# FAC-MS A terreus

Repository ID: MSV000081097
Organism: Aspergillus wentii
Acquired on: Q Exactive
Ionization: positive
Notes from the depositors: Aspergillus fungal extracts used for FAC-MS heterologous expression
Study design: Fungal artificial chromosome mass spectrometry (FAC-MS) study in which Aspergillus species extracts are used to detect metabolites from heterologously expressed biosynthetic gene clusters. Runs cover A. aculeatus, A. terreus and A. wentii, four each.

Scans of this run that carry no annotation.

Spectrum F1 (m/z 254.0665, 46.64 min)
strong (>30%): 167.9934
medium (5-30%): 87.0809 168.9971 183.1166 236.0559 254.0664
weak (<5%): 69.0705 81.0705 95.0859 107.0858 109.1014 121.1012 191.0589

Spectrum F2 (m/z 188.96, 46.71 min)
strong (>30%): 106.9048 147.9309 149.0231
weak (<5%): 147.0500 165.9414

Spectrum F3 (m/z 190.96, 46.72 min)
strong (>30%): 108.9043 149.0231 149.9305
medium (5-30%): 59.0499 110.0088 128.0191 150.0263
weak (<5%): 100.0246 106.9047 151.0348 167.9410

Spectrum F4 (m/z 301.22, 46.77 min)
strong (>30%): 269.0440
medium (5-30%): 270.0473 283.0597 301.2157
weak (<5%): 253.1584 253.1948 268.1818 271.2052 283.1691 283.2054

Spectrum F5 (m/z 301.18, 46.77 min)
strong (>30%): 269.0436
medium (5-30%): 270.0469 283.0593
weak (<5%): 253.1581 253.1944 268.1815 271.2047 283.1688 283.2050 301.1793

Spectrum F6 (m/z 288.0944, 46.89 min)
strong (>30%): 272.0673 288.0941
medium (5-30%): 69.0705 111.1170 273.0706
weak (<5%): 81.0704 95.0858 145.1010 199.1115 217.1219 227.1426 243.0646 269.1897 274.0726

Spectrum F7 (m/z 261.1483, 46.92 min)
strong (>30%): 191.0588 219.0537 243.1376
medium (5-30%): 56.9656 147.0327 173.0483 192.0621 192.0917 197.1323 208.0931 220.0572 227.1063 244.1411 261.1480

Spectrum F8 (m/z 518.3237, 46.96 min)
strong (>30%): 104.1072 184.0730
medium (5-30%): 86.0968
weak (<5%): 60.0815 120.0807 124.9997 159.0914 185.0763 272.1749 500.3130

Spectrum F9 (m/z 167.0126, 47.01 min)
strong (>30%): 84.9601
medium (5-30%): 102.9705 120.9808 125.9861
weak (<5%): 84.0118 93.9844 102.0221 107.0857 111.0207 124.0869 143.9965 149.0231

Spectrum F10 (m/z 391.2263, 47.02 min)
strong (>30%): 149.0231 331.0260
medium (5-30%): 71.0862 150.0264 313.0155 332.0290 341.0467 359.0572
weak (<5%): 57.0707 167.0336 183.1166 223.1478 225.1635 360.0606

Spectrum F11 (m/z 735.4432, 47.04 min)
strong (>30%): 357.2023
medium (5-30%): 339.1920 358.2058 401.2293
weak (<5%): 340.1951 402.2326

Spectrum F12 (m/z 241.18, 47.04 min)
strong (>30%): 188.0773 197.0826 206.0879 241.1771
medium (5-30%): 153.0383 162.0435 171.0803 179.0720 179.0989 199.1115 200.2005 201.1021 209.0924
weak (<5%): 141.9586
